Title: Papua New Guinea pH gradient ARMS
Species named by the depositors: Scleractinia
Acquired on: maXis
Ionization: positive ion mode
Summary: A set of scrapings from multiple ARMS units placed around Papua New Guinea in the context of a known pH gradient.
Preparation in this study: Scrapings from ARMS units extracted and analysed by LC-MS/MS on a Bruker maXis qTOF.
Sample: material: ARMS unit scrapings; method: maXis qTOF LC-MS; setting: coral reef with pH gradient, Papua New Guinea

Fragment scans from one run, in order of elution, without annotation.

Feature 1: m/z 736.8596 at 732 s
226.950:1000 430.910:723 666.505:554 362.924:530 431.918:447 294.942:435 634.875:405 665.512:372 498.903:339 158.965:298 466.206:241 566.908:217 702.864:217 336.919:196 310.919:188 395.117:179 502.867:179 733.492:170 632.516:167 454.935:152 591.354:149 670.614:146 226.803:143 664.514:143 734.332:143 200.952:134 364.931:134 656.086:134 397.090:131 536.896:128 533.908:122 734.580:122 537.916:119 670.473:119 265.965:116 298.174:116

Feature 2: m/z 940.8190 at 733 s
226.952:1000 362.923:542 430.907:488 294.941:264 665.499:234 838.861:210 265.964:167 368.888:164 106.948:159 158.968:156 501.997:156 634.870:154 770.843:151 634.959:146 810.852:140 748.824:135 805.765:132 227.013:129 741.869:129 626.873:127 378.903:124 422.901:124 676.863:121 715.833:121 738.799:121 636.255:119 868.571:119 937.667:119 498.906:116 854.813:116 702.838:113 893.545:111 847.805:108 446.880:105 566.898:105 648.558:105

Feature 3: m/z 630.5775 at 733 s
226.949:1000 630.582:532 158.961:256 362.933:192 628.480:111 294.946:110 78.944:95 564.472:93 129.988:89 428.993:89 216.923:84 243.937:84 293.262:79 365.292:79 430.914:79 561.488:79 563.465:78 151.131:77 294.177:75 218.912:74 596.320:72 284.999:70 200.940:68 421.176:68 598.373:68 357.145:65 575.343:64 627.391:63 228.954:61 598.323:59 227.223:57 421.877:57 455.258:57 568.480:57 158.989:56 628.438:56

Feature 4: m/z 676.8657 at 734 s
226.951:1000 336.926:777 472.899:725 265.963:680 404.910:584 362.919:416 447.906:381 402.949:323 294.936:316 158.963:313 242.927:213 333.955:213 271.977:206 587.093:206 266.965:203 270.975:196 227.964:192 401.943:189 338.960:182 641.441:182 200.948:172 537.917:168 581.882:165 674.529:161 406.968:158 296.941:148 582.848:148 651.892:148 159.964:144 474.948:144 647.889:144 648.426:144 469.927:141 518.088:141 673.550:141 337.931:137

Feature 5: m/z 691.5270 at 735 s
226.950:1000 691.524:546 362.936:208 623.498:200 430.906:182 434.890:171 158.965:169 336.931:153 216.921:149 352.896:149 284.910:148 265.958:131 366.900:128 570.863:126 318.250:117 327.228:111 689.597:106 420.881:104 540.885:102 621.561:102 228.945:100 404.905:98 676.867:97 421.899:95 509.857:95 435.945:93 353.920:87 282.929:86 349.215:86 502.875:86 380.339:82 383.240:82 227.952:78 367.307:78 401.942:78 200.960:76

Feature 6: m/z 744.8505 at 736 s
472.903:1000 226.948:878 401.937:495 336.922:447 469.923:392 404.915:341 362.917:312 540.894:309 470.928:296 430.913:289 678.499:289 242.926:270 702.868:251 405.934:238 158.966:235 240.969:222 608.880:222 434.256:215 537.975:209 674.544:206 200.950:203 433.229:203 298.152:196 329.265:196 447.911:196 541.878:196 294.939:187 439.134:183 541.952:180 313.260:177 741.721:177 741.542:174 472.955:170 583.878:167 619.533:167 677.502:167

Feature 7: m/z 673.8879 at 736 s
226.952:1000 265.963:667 336.922:463 200.951:437 430.915:287 158.962:279 671.613:269 362.921:165 671.606:165 129.986:160 228.960:152 670.594:150 511.936:147 380.211:142 524.859:140 368.887:137 327.286:134 404.913:134 472.899:134 602.542:134 603.519:134 292.261:132 310.908:132 434.882:124 200.982:119 159.966:111 227.964:109 239.045:106 378.924:106 151.121:103 295.944:103 328.915:103 333.955:103 351.234:98 447.909:98 473.418:98

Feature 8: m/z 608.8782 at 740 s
336.925:1000 226.949:653 200.951:553 268.940:237 362.924:213 265.962:196 472.896:196 337.923:179 277.104:167 158.963:163 228.944:158 447.888:156 404.906:151 401.940:148 308.925:144 406.968:144 266.981:136 498.912:136 227.954:134 396.168:132 606.945:132 408.109:127 509.879:127 335.232:124 336.282:120 106.948:117 430.919:117 591.589:115 566.330:112 430.879:110 270.981:108 607.313:108 514.857:105 590.578:105 605.495:105 572.594:103

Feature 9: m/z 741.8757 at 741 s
226.949:1000 200.949:752 333.950:521 158.962:460 336.924:457 401.933:457 265.957:365 362.926:352 404.918:346 433.230:321 294.933:317 266.964:279 402.935:219 430.919:216 472.904:197 738.589:194 609.482:190 176.058:175 313.261:175 487.331:175 290.164:171 289.148:162 227.955:159 129.985:156 566.912:156 245.005:152 268.952:149 363.292:149 491.121:149 633.534:149 499.901:146 642.149:146 670.615:146 244.917:143 465.212:143 351.263:140

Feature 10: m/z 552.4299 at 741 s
205.158:1000 226.946:610 336.239:535 158.961:346 119.082:337 135.113:317 296.242:307 473.373:297 404.913:284 243.204:277 472.373:264 457.341:251 158.113:248 269.191:238 165.126:234 265.957:228 333.223:214 157.096:211 95.086:205 218.173:205 266.961:201 389.309:201 264.191:198 459.351:198 521.293:198 177.158:195 271.208:195 472.884:195 549.319:195 147.113:191 150.121:188 374.288:188 171.111:185 355.119:185 131.081:182 133.099:182

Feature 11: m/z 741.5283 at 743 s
741.523:1000 226.948:201 336.925:170 404.914:147 265.960:146 200.951:114 129.987:81 435.935:70 362.922:69 433.239:69 310.928:63 525.253:62 469.921:60 719.838:56 158.959:55 365.184:55 197.967:54 655.497:54 161.017:51 249.162:51 266.977:50 562.377:50 669.563:50 311.943:47 216.960:45 293.145:45 381.297:43 605.503:43 673.606:43 294.938:42 362.996:42 431.914:42 566.876:42 607.434:42 675.203:42 738.389:42

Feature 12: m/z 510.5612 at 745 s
510.557:1000 508.571:290 286.306:237 158.965:177 282.307:177 175.960:152 492.542:140 184.198:118 197.106:112 238.949:112 236.975:108 247.130:107 244.920:105 258.274:105 265.953:103 126.976:97 254.280:95 313.195:91 226.941:89 240.267:87 354.421:85 120.991:83 143.088:81 315.135:81 282.335:79 495.257:79 508.404:79 470.333:75 255.281:71 313.882:71 283.319:67 451.377:67 506.503:67 194.839:63 493.561:63 175.037:59

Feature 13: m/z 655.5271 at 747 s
655.524:1000 226.947:453 589.475:350 588.530:186 608.896:139 362.918:135 589.538:134 469.918:125 265.959:107 333.967:100 590.476:97 653.530:97 379.902:94 379.933:87 472.903:87 158.967:82 541.879:82 430.838:79 591.495:79 590.319:77 653.626:77 447.967:75 383.070:74 430.901:72 471.931:72 200.950:70 532.860:70 228.952:69 499.882:69 502.881:69 518.560:69 653.382:69 473.012:67 486.455:67 599.089:67 294.936:65

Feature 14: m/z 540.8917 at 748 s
200.950:1000 226.951:481 129.986:366 265.958:239 335.139:186 134.995:165 298.907:165 538.622:162 537.565:159 147.115:153 158.965:153 538.581:147 146.105:145 499.303:145 349.146:133 249.152:127 496.435:127 411.209:124 163.071:118 299.930:115 430.218:115 336.916:112 365.182:106 283.272:89 537.597:83 201.046:71 313.674:50

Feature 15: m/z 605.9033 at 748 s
265.959:1000 200.949:816 226.947:662 336.930:311 603.270:252 222.218:249 158.962:242 121.061:232 603.476:229 228.952:218 603.378:218 347.697:201 153.078:198 394.892:191 310.917:184 227.946:181 242.924:181 218.907:177 273.180:171 282.268:171 238.945:154 565.319:154 536.481:150 603.520:140 216.918:133 266.957:130 268.941:130 572.887:130 469.284:126 129.988:123 297.000:123 406.894:123 92.938:116 336.277:99 337.289:99 352.886:99

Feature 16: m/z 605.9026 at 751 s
226.949:1000 265.960:604 129.989:327 197.967:307 242.921:258 200.948:233 404.240:191 322.237:177 158.969:166 135.003:155 298.909:155 99.121:150 231.207:144 228.955:141 267.975:139 159.962:133 294.942:133 293.069:130 336.921:130 492.562:130 362.924:127 225.093:125 250.183:125 439.339:125 221.968:122 174.952:114 603.358:108 232.880:105 264.928:102 367.895:100 266.995:97 420.878:97 477.185:94 493.269:94 409.882:91 227.956:86

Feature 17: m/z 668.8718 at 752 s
226.947:1000 158.962:357 666.511:329 498.899:278 430.911:244 362.923:219 566.885:189 294.940:184 228.949:155 665.517:136 499.916:130 465.197:127 378.901:92 336.959:89 567.878:89 566.990:88 307.169:83 90.982:82 242.921:82 451.203:79 265.966:76 570.862:76 498.992:75 106.947:72 394.889:72 410.858:72 469.909:72 395.426:67 583.866:67 397.046:64 601.468:64 633.441:64 328.963:63 554.436:63 363.927:61 377.176:61

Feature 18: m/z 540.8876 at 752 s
200.948:1000 336.923:579 226.948:444 265.958:375 197.973:255 404.900:207 189.045:179 158.961:163 130.985:156 242.916:151 270.981:151 129.982:138 137.125:138 362.939:135 295.945:130 199.145:128 202.980:125 510.910:125 266.961:120 371.826:120 200.983:115 272.020:115 135.001:112 227.947:112 446.985:112 202.952:110 267.962:99 402.957:99 407.271:99 447.903:99 380.907:97 430.961:89 448.902:87 205.030:82 409.471:82 226.996:79

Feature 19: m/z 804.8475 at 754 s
226.949:1000 430.913:723 702.858:514 362.922:446 566.885:357 158.962:314 770.857:260 227.952:209 215.081:186 499.401:183 701.200:177 472.908:174 498.901:174 294.946:169 672.546:163 605.442:160 532.855:157 292.058:154 434.841:154 469.910:154 788.642:151 558.850:146 635.878:146 683.241:140 567.897:137 431.921:131 295.127:129 499.890:129 668.572:129 691.657:129 339.188:126 432.901:126 678.904:123 532.901:120 295.941:114 802.557:111

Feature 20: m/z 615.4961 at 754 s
615.493:1000 226.942:297 230.932:205 216.930:186 359.262:177 207.087:167 313.262:167 158.965:164 342.237:164 447.890:164 129.992:161 413.253:158 612.499:155 596.538:151 249.174:142 613.298:142 273.177:139 303.219:139 545.336:139 557.486:136 484.267:132 558.535:132 264.258:129 298.907:129 321.177:129 613.333:129 211.145:123 217.121:123 337.261:123 420.886:120 613.571:117 488.890:110 379.940:101 265.966:98 583.318:98 213.162:91

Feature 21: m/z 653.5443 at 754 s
653.542:1000 226.948:905 447.896:245 469.921:239 498.894:213 379.919:205 608.867:179 544.866:176 378.979:173 631.064:170 650.404:170 311.942:167 208.950:164 227.954:164 651.492:164 651.704:164 310.907:161 514.876:161 242.921:158 200.955:156 336.921:153 362.923:150 370.128:147 601.170:138 540.897:135 605.918:135 158.959:130 294.959:124 449.184:124 197.968:121 570.189:118 244.935:115 378.927:115 583.035:115 446.870:112 294.928:109

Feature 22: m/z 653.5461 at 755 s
226.950:1000 653.544:878 200.949:325 265.960:262 472.925:251 242.930:235 336.924:233 362.917:206 129.984:193 378.909:169 651.537:169 418.322:161 380.278:159 261.071:156 472.886:153 247.919:143 337.928:143 227.962:138 589.472:135 404.915:130 502.867:130 650.414:127 465.201:122 581.498:122 651.340:122 174.931:116 175.950:116 473.895:116 636.687:116 312.055:114 158.959:111 294.936:111 327.910:111 216.921:108 325.069:108 245.948:103

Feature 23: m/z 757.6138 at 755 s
226.949:1000 757.613:342 691.531:256 158.961:226 420.873:174 755.441:161 430.921:143 485.086:130 608.895:130 489.277:128 755.502:126 265.967:124 469.907:124 401.930:120 447.907:117 341.244:115 556.859:115 498.896:113 228.952:111 522.387:111 336.914:109 486.916:109 554.436:109 566.880:107 540.888:105 702.853:105 649.556:103 753.644:103 719.313:101 482.989:99 488.850:99 504.869:99 619.453:99 537.914:96 634.850:96 486.960:92

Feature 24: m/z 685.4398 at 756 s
226.946:1000 615.484:807 158.961:349 614.543:306 616.491:302 265.955:246 617.506:246 683.534:229 336.912:219 430.897:213 151.127:209 683.479:203 150.121:196 472.891:193 616.559:186 277.066:176 200.954:173 362.917:173 446.893:173 605.883:169 471.926:166 682.409:163 473.311:156 209.995:153 397.229:153 537.907:153 327.006:149 420.881:149 619.366:149 430.933:139 456.979:139 682.590:139 469.917:136 683.574:136 628.812:133 615.554:126

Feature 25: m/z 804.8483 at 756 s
226.949:1000 430.912:570 498.896:437 362.923:378 566.883:293 294.941:232 432.939:162 189.045:144 634.868:142 547.877:131 702.866:128 242.924:124 277.182:122 472.903:117 537.939:117 158.960:113 547.071:110 703.889:108 770.853:108 771.849:108 363.929:104 737.603:104 404.920:101 802.654:101 514.877:99 772.910:97 677.344:95 733.684:95 431.900:92 369.191:90 401.923:90 641.885:90 530.873:88 596.894:88 320.158:86 752.787:86

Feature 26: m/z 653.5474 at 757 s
653.539:1000 226.948:931 243.937:488 158.961:339 265.965:325 430.906:315 336.922:304 401.942:298 362.933:291 294.940:256 650.522:246 106.964:242 264.255:239 520.465:239 469.931:232 383.257:218 129.981:208 311.930:204 226.988:201 650.414:197 175.949:187 310.180:183 242.923:180 296.301:177 365.274:177 389.143:177 651.392:177 283.282:173 289.154:173 362.911:173 519.258:173 544.872:173 651.564:173 402.842:170 134.992:166 244.020:166

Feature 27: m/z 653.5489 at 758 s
226.949:1000 158.965:485 265.959:472 653.539:452 650.514:317 242.926:313 243.934:297 566.389:221 129.987:211 394.877:201 268.964:198 381.277:198 472.890:198 228.946:185 284.134:185 107.962:182 352.893:182 608.873:182 243.095:178 314.066:178 426.277:175 268.931:172 270.968:172 134.994:168 314.030:168 469.915:165 397.102:162 612.476:155 200.952:152 336.923:152 449.269:152 474.130:152 265.045:145 369.199:142 384.279:142 651.345:142

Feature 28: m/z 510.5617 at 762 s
510.561:1000 492.547:213 508.569:156 200.953:106 221.847:102 282.312:102 244.254:95 158.959:93 151.963:92 247.074:90 321.259:90 106.950:85 124.048:83 172.046:83 273.165:81 286.302:81 173.034:80 298.921:80 373.956:80 377.180:74 238.257:73 240.273:73 338.094:73 271.306:69 461.356:69 507.319:64 284.731:59 508.332:59 361.201:54 495.944:52 285.111:48 494.996:48 226.945:47 506.476:40 254.289:36 494.562:33

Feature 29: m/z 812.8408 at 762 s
150.125:1000 226.947:842 540.896:419 472.899:365 608.863:310 362.924:241 404.921:236 634.866:233 401.940:216 430.905:201 134.092:198 539.925:184 498.893:178 469.928:170 583.882:170 294.925:167 677.846:167 242.917:158 265.962:158 151.125:155 152.137:155 226.990:149 537.915:149 378.910:147 515.899:144 158.955:141 474.938:141 425.887:138 608.901:138 470.907:132 785.829:129 567.798:126 642.975:126 680.446:126 743.594:126 402.938:124

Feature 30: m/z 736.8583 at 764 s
226.950:1000 362.928:383 430.912:345 158.963:212 566.889:172 498.905:138 294.935:109 634.882:89 583.896:86 665.592:86 702.881:83 227.960:76 567.885:70 635.914:68 435.236:67 568.888:66 669.721:66 270.969:62 401.925:62 522.578:60 276.943:58 265.958:57 405.714:56 90.979:55 558.850:55 560.037:53 431.921:52 623.504:52 464.970:51 676.615:51 293.133:50 499.893:50 642.299:50 534.962:49 636.898:49 672.583:49

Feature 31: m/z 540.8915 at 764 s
200.953:1000 158.964:576 226.951:322 129.985:294 506.874:203 135.000:201 269.979:189 457.311:164 201.949:155 268.053:153 295.150:147 525.270:147 228.241:141 131.940:138 179.063:136 312.128:136 337.946:130 479.414:130 205.055:127 198.965:119 199.004:119 209.090:119 317.939:119 266.972:116 133.102:113 265.964:113 230.932:110 538.609:110 228.999:107 337.072:104 213.853:99 263.989:99 257.082:90 301.206:88 336.930:88 202.138:85

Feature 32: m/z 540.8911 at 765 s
200.951:1000 226.954:498 158.964:346 174.946:177 265.963:152 325.163:150 109.103:145 148.003:145 272.030:145 295.154:145 129.990:137 123.113:135 379.248:130 371.244:127 132.991:118 193.080:113 242.936:113 197.981:110 511.363:105 523.013:103 153.013:100 270.974:98 268.966:88 339.005:88 216.765:78 448.921:76 492.547:76 538.616:71 268.940:64 243.948:61 444.840:51 135.002:47

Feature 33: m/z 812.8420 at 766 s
150.129:1000 226.952:695 537.916:396 498.912:284 566.899:284 634.890:263 608.881:254 151.130:251 430.926:237 401.953:231 540.903:204 134.102:195 676.885:186 242.930:180 176.939:177 404.919:177 446.882:177 158.971:160 674.919:160 336.929:157 334.954:154 470.943:154 500.917:154 636.601:154 249.154:148 538.921:148 746.652:148 289.157:142 605.933:142 333.957:139 657.289:139 760.935:139 265.962:136 447.907:136 607.947:136 542.939:133

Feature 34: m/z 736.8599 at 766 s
226.958:1000 430.924:553 498.918:496 362.937:446 634.893:287 702.883:198 158.969:162 294.948:154 635.897:130 566.902:128 363.278:115 667.534:112 228.964:107 378.900:97 472.441:97 290.167:94 469.927:92 465.244:86 729.888:83 453.133:81 209.058:79 396.915:79 468.203:79 475.947:79 567.884:78 666.890:78 667.229:78 698.783:78 444.384:76 596.989:76 193.135:75 363.938:73 651.896:71 660.859:71 703.030:71 431.924:70

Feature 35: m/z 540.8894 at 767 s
200.958:1000 265.966:733 336.934:434 158.966:420 226.958:398 129.990:236 226.926:195 404.936:195 539.266:165 173.137:157 333.965:154 293.206:148 430.919:148 124.119:146 135.004:146 215.180:140 270.984:140 195.830:135 201.160:135 515.903:135 351.203:129 133.988:124 379.927:124 146.108:118 174.938:118 201.969:115 268.967:115 538.338:115 228.967:113 362.954:107 537.627:104 243.947:99 465.910:99 492.846:99 503.471:99 266.975:96

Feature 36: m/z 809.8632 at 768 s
226.958:1000 540.912:536 150.133:502 430.933:498 472.925:478 265.971:409 336.947:381 807.718:251 158.965:244 181.095:241 469.942:241 362.947:234 216.927:206 541.930:206 329.222:203 129.989:199 242.927:186 422.895:182 488.937:182 498.921:182 702.913:182 266.987:179 323.018:179 402.966:179 469.985:179 378.921:175 514.917:175 676.669:175 577.408:172 488.906:168 705.575:168 266.051:165 403.953:165 442.886:161 135.105:158 268.975:158

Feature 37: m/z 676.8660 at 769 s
226.963:1000 336.946:781 404.934:777 537.951:366 265.975:332 472.931:319 405.948:308 498.924:305 362.952:294 443.923:253 430.928:250 431.932:250 210.997:247 333.972:247 227.968:240 310.932:240 270.973:223 202.994:216 294.958:216 529.285:216 401.960:205 514.909:202 674.694:202 129.989:199 393.306:199 674.568:195 310.285:188 219.116:182 337.950:182 268.955:171 268.989:168 158.967:164 200.963:154 266.981:154 363.007:154 609.013:154

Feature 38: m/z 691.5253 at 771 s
226.966:1000 158.975:428 420.914:360 216.935:305 265.987:305 362.951:243 294.960:234 689.574:221 352.915:202 688.487:199 336.943:185 618.118:185 227.966:183 353.123:174 401.979:174 422.888:174 502.845:174 299.919:169 422.913:164 476.232:164 200.966:147 354.917:147 407.256:147 689.672:144 198.962:142 626.573:139 295.000:136 351.250:136 540.947:134 217.948:131 405.955:131 472.933:131 408.498:128 620.426:128 355.082:123 407.296:123

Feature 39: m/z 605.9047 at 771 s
200.964:1000 226.965:868 265.979:778 336.953:503 603.546:460 129.994:457 304.992:238 502.934:222 510.591:219 603.589:209 233.054:195 266.984:195 106.954:192 347.194:189 197.992:162 363.236:162 378.939:162 131.000:156 170.182:156 241.014:156 363.959:156 217.957:152 249.181:152 439.157:152 442.948:152 153.993:149 218.936:146 375.970:142 421.116:142 602.497:142 242.942:139 130.025:136 443.912:136 158.978:129 159.983:129 210.018:129

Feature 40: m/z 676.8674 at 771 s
336.948:1000 226.965:472 430.944:351 362.960:318 404.945:264 472.935:262 265.984:245 200.968:213 405.954:196 674.664:189 106.960:180 363.956:159 584.957:140 270.996:133 475.125:126 566.939:124 305.195:122 401.968:122 294.952:117 404.993:117 405.266:117 402.969:115 447.946:115 507.237:115 242.940:112 446.927:112 540.925:112 475.073:110 537.968:107 158.972:105 520.438:105 567.268:105 608.924:105 499.939:103 174.948:100 463.304:100
